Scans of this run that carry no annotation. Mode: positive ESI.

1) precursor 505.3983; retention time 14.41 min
113.1124: 4, 204.1904: 2, 239.1612: 3, 250.2704: 2, 306.6789: 3, 343.1261: 2, 349.2400: 2, 353.0940: 4, 384.4160: 3, 386.3294: 2, 393.0622: 10, 420.3443: 4, 421.2919: 4, 429.0290: 4, 433.1501: 2, 445.8649: 4, 447.2129: 7, 461.3561: 6, 463.2434: 5, 469.3089: 2, 477.9129: 5, 487.5547: 18, 488.5472: 12, 496.9743: 100, 497.5819: 39

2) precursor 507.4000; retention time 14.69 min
123.0979: 19, 128.9534: 100, 138.0960: 16, 148.9352: 16, 163.8188: 17, 343.1264: 32, 360.6841: 18, 371.1603: 34, 424.9727: 20, 488.9500: 79

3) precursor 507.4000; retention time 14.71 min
241.0930: 6, 255.1317: 9, 281.1928: 12, 306.2390: 7, 355.7106: 9, 373.1141: 19, 394.9285: 21, 396.1638: 10, 421.3324: 11, 422.1841: 15, 423.3413: 14, 425.1018: 65, 427.1357: 8, 436.4460: 11, 437.2927: 7, 438.9200: 20, 447.3383: 35, 448.4312: 100, 450.3451: 13, 464.4586: 13, 473.3098: 12, 477.2877: 6, 479.3698: 7, 488.7958: 32, 489.7111: 90, 490.4336: 9, 498.6743: 93, 499.4427: 44

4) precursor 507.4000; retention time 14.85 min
97.9163: 19, 99.8675: 18, 107.9607: 18, 124.0147: 18, 128.9533: 100, 140.9705: 20, 173.9503: 37, 240.9355: 25, 299.6716: 19, 328.8969: 21, 357.1496: 34, 371.1593: 49, 408.1349: 21, 424.9870: 25, 447.2498: 21, 465.2734: 21, 488.9530: 53

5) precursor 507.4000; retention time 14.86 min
245.0089: 17, 283.1231: 12, 345.1409: 13, 348.8745: 7, 357.1381: 13, 371.1937: 21, 377.1019: 17, 381.1529: 10, 395.1315: 40, 401.2166: 11, 419.4906: 10, 422.1011: 22, 423.1875: 14, 425.0925: 98, 438.9997: 43, 447.2026: 50, 448.3030: 80, 449.1979: 41, 450.0031: 24, 461.5021: 8, 464.2577: 12, 469.0110: 10, 471.4053: 22, 472.3978: 12, 489.4651: 80, 490.4700: 30, 498.5760: 100, 499.4606: 23

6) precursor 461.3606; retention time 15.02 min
83.0786: 14, 85.0964: 58, 99.0775: 57, 141.0781: 100, 148.9624: 27, 155.0650: 61, 166.9946: 14, 289.0426: 73, 302.0219: 4, 303.1347: 58, 307.1707: 96, 320.3069: 4, 321.1830: 89, 443.2609: 2, 452.7763: 10

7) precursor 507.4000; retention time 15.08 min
127.0916: 7, 253.1006: 19, 283.2063: 8, 299.2168: 7, 325.3155: 10, 366.9901: 7, 373.2503: 12, 395.1944: 11, 399.3252: 17, 405.2371: 16, 419.4150: 9, 422.3073: 23, 423.2778: 17, 425.1056: 53, 439.2960: 20, 443.3507: 7, 447.2735: 58, 448.4477: 72, 450.6859: 10, 463.1844: 23, 468.1072: 7, 482.0557: 7, 489.3875: 82, 490.2371: 17, 496.3018: 13, 498.3463: 36, 499.1351: 100, 499.7780: 7

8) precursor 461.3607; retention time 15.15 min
83.0969: 15, 85.1013: 60, 97.1099: 4, 99.0687: 63, 141.0746: 100, 148.9786: 21, 155.0665: 55, 167.0483: 11, 289.0642: 88, 303.1309: 72, 307.1536: 86, 321.1740: 75, 452.8523: 8

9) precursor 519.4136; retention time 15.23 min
204.1037: 11, 280.2603: 20, 342.0340: 24, 343.0190: 23, 355.7789: 19, 359.1428: 11, 363.2327: 11, 384.7774: 55, 393.3033: 44, 429.3122: 30, 432.9529: 11, 434.3400: 17, 435.0871: 11, 437.1030: 20, 437.8363: 12, 443.3127: 16, 448.3901: 19, 459.1081: 32, 460.2516: 14, 461.1464: 34, 475.2078: 26, 477.3412: 28, 493.2008: 18, 501.3634: 100, 502.3518: 31, 507.7883: 10, 510.4402: 29, 511.2584: 14

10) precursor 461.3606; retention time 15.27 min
83.1039: 18, 99.0916: 67, 113.1154: 5, 141.1123: 100, 149.0381: 22, 155.0733: 65, 167.1262: 13, 289.0823: 95, 303.1136: 74, 307.1929: 84, 321.2151: 74, 452.9187: 7

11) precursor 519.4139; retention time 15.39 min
243.2742: 16, 263.2451: 10, 280.3231: 29, 281.3002: 13, 337.3429: 11, 357.2174: 11, 376.8288: 13, 385.3853: 27, 393.0096: 100, 393.8674: 13, 395.1019: 32, 400.4553: 10, 422.8312: 11, 424.2768: 14, 433.9592: 16, 435.0839: 31, 437.9160: 13, 441.3474: 10, 459.1288: 26, 460.3553: 22, 461.1385: 22, 475.0851: 20, 475.7762: 13, 477.1112: 15, 478.1195: 14, 501.4689: 94, 503.2132: 14, 507.8786: 48

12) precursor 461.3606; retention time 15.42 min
83.0900: 13, 85.0935: 52, 99.0815: 56, 113.1364: 5, 141.0516: 100, 148.9811: 19, 155.0633: 63, 166.9959: 8, 289.0267: 96, 303.1285: 76, 307.1271: 75, 321.1491: 65, 452.9030: 3

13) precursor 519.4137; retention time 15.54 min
246.2751: 7, 341.3330: 11, 357.1016: 11, 370.8446: 12, 378.1149: 8, 379.2403: 11, 392.3322: 48, 393.3659: 42, 399.4634: 7, 407.2878: 8, 421.9495: 9, 431.2899: 9, 433.8607: 7, 437.7883: 7, 446.3703: 7, 456.4276: 10, 459.1210: 24, 461.1048: 52, 464.9214: 7, 473.4218: 13, 475.6726: 7, 476.2886: 6, 477.2772: 17, 483.4019: 7, 500.2263: 16, 501.4840: 100, 502.3184: 20, 510.6225: 41

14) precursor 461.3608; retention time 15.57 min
83.0866: 10, 85.1177: 51, 99.0510: 56, 113.0442: 7, 141.0439: 100, 148.9732: 19, 155.0430: 66, 166.9406: 6, 289.0476: 98, 303.0092: 75, 307.1076: 58, 321.1212: 52, 452.8777: 2

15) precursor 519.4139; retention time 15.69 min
125.0838: 9, 256.3223: 18, 267.2004: 9, 280.2776: 10, 299.1400: 16, 343.2565: 24, 355.1167: 14, 355.9337: 9, 392.4371: 56, 393.3331: 49, 417.2914: 12, 422.1225: 14, 433.9437: 15, 435.1104: 12, 437.0497: 17, 451.0468: 21, 457.9941: 12, 459.3371: 10, 461.1591: 40, 475.7179: 13, 477.2531: 10, 492.9836: 20, 500.6056: 18, 501.5172: 100, 502.4781: 16, 503.3124: 40, 507.7658: 9, 519.4167: 66

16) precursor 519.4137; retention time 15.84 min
296.1700: 15, 343.2106: 27, 357.3688: 42, 378.2617: 26, 392.2657: 58, 393.2332: 58, 433.6505: 58, 434.6629: 45, 435.2842: 16, 437.1977: 29, 440.8583: 11, 447.4344: 14, 451.1462: 17, 457.2106: 14, 458.5260: 22, 459.1671: 21, 461.2429: 57, 475.2503: 31, 477.1348: 42, 478.1502: 27, 483.1924: 12, 485.5190: 19, 493.0938: 26, 501.4597: 100, 502.4808: 29, 507.8037: 14, 508.4151: 21, 510.5187: 29

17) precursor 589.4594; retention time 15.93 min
457.2002: 2, 459.4186: 2, 461.3674: 2, 469.3592: 21, 504.0312: 6, 505.4116: 2, 507.2536: 7, 519.4892: 2, 521.1664: 3, 529.2816: 11, 531.3491: 100, 545.3715: 3, 570.5854: 2, 571.5807: 9

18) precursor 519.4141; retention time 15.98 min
161.1175: 19, 212.9354: 14, 221.0121: 18, 263.2667: 22, 280.2927: 38, 345.1802: 17, 358.2760: 22, 384.4436: 22, 393.3939: 73, 394.0335: 17, 403.0811: 40, 415.1040: 31, 432.0975: 14, 434.0688: 18, 437.0053: 39, 437.9449: 18, 451.1276: 22, 457.0956: 18, 460.4418: 38, 461.1989: 43, 465.3543: 14, 474.7955: 45, 475.8462: 15, 477.1804: 68, 501.3342: 91, 502.3270: 31, 508.5867: 22, 510.6847: 100

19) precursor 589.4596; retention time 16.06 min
377.4193: 2, 385.1982: 3, 469.4145: 12, 470.7105: 3, 487.1733: 3, 504.0813: 8, 507.4114: 12, 521.3583: 3, 529.2819: 6, 531.4155: 100, 549.1196: 2, 571.6083: 12, 572.3790: 4

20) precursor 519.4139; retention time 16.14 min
272.0213: 15, 280.3517: 35, 281.2173: 27, 341.4081: 21, 349.8708: 27, 358.3391: 27, 362.3153: 12, 383.3118: 15, 384.2839: 26, 393.0337: 100, 401.1920: 18, 419.4398: 17, 435.0128: 38, 437.0002: 20, 443.3497: 39, 451.9106: 13, 460.2754: 40, 461.1218: 60, 462.1425: 20, 474.9838: 37, 477.2538: 36, 481.3683: 18, 491.2415: 22, 492.4503: 28, 497.4557: 33, 502.4339: 22, 508.1793: 13, 510.8550: 35

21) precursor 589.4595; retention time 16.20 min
342.3983: 3, 387.3003: 5, 427.1813: 3, 469.3593: 10, 487.3225: 3, 491.4253: 2, 504.0528: 8, 507.1056: 10, 529.2899: 8, 531.3626: 100, 532.0250: 3, 545.6287: 2, 553.3636: 3, 570.6393: 3, 571.5419: 11

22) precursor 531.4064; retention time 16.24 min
111.0910: 9, 122.9533: 2, 125.0998: 2, 167.1562: 4, 185.1851: 4, 273.2142: 38, 291.2038: 28, 345.2431: 100, 513.4127: 38

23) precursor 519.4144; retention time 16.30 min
251.7342: 21, 280.7960: 12, 291.3008: 15, 358.3222: 13, 366.8616: 13, 377.0836: 9, 378.0172: 17, 384.4343: 49, 385.2334: 15, 392.2989: 14, 393.0562: 31, 393.7006: 15, 399.3484: 13, 434.1776: 41, 437.1353: 35, 443.1302: 10, 450.8957: 15, 459.3120: 42, 461.2804: 54, 471.6637: 16, 473.3853: 16, 477.2083: 26, 488.6509: 10, 499.0415: 9, 501.4997: 100, 503.2507: 11, 508.4363: 26, 510.8984: 27

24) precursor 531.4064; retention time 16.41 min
111.1480: 10, 122.9659: 2, 125.1180: 3, 167.0923: 4, 185.2149: 3, 273.1377: 43, 291.1080: 31, 345.1615: 100, 513.3301: 40

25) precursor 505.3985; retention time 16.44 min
355.9159: 4, 423.0438: 3, 447.0989: 7, 487.4301: 11, 489.0212: 2, 496.8614: 100, 497.5776: 27

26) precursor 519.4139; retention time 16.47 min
177.1296: 27, 184.9484: 24, 256.1324: 22, 281.2704: 26, 313.3762: 18, 333.9483: 11, 343.1838: 31, 359.0702: 15, 369.1653: 18, 377.3076: 12, 380.2314: 14, 393.1180: 62, 399.1953: 14, 422.0280: 17, 429.7218: 14, 433.6913: 26, 434.6829: 19, 437.1996: 91, 438.5079: 49, 459.3446: 65, 461.2182: 72, 475.0809: 26, 477.2433: 29, 501.4868: 100, 502.3546: 15, 503.2337: 12, 508.1244: 33, 511.0086: 99

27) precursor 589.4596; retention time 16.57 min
137.1749: 7, 282.9421: 4, 287.2372: 4, 293.2903: 6, 357.0521: 5, 371.2696: 6, 391.3871: 4, 414.9771: 5, 450.1356: 7, 455.2573: 4, 469.3377: 36, 486.7508: 5, 491.3777: 4, 504.1767: 11, 505.2496: 10, 507.1663: 15, 520.9927: 5, 529.2043: 13, 531.3031: 100, 545.1893: 6, 547.0736: 4, 547.8273: 6, 554.4984: 4, 563.3779: 4, 570.4084: 12, 571.4048: 20, 572.1693: 10, 574.3472: 4

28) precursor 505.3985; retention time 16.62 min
138.9333: 2, 198.8200: 3, 329.2304: 5, 420.9875: 3, 445.2065: 7, 446.1605: 2, 447.0787: 7, 471.5539: 3, 487.5139: 12, 488.3709: 11, 496.8145: 100, 497.4214: 37, 505.3987: 7

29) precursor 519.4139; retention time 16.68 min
133.9091: 8, 249.2664: 10, 281.2816: 34, 289.1209: 7, 294.3412: 11, 319.2411: 18, 337.3021: 7, 357.1418: 7, 365.0916: 7, 384.2559: 21, 386.2156: 9, 392.7908: 44, 419.3371: 9, 435.1068: 27, 436.9542: 20, 456.4517: 8, 458.6583: 8, 459.3759: 32, 460.8240: 50, 461.7972: 44, 463.2448: 15, 477.2914: 21, 479.1022: 8, 479.7882: 9, 501.5303: 100, 502.3925: 19, 507.1052: 14, 507.8721: 10

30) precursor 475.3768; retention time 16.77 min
97.1252: 6, 99.0694: 68, 113.0972: 39, 127.0935: 2, 141.0413: 89, 148.9579: 33, 155.0520: 55, 167.0020: 5, 169.0287: 46, 287.3336: 2, 289.0407: 100, 293.1551: 2, 302.2913: 8, 303.1083: 63, 307.1223: 49, 315.9787: 4, 317.0452: 63, 321.1272: 42, 335.1289: 45, 340.2007: 2, 363.2286: 3, 392.8967: 4, 415.2179: 3, 417.0872: 5, 419.2917: 3, 457.4465: 6, 458.1740: 2

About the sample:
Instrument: LTQ Velos ETD
Sample: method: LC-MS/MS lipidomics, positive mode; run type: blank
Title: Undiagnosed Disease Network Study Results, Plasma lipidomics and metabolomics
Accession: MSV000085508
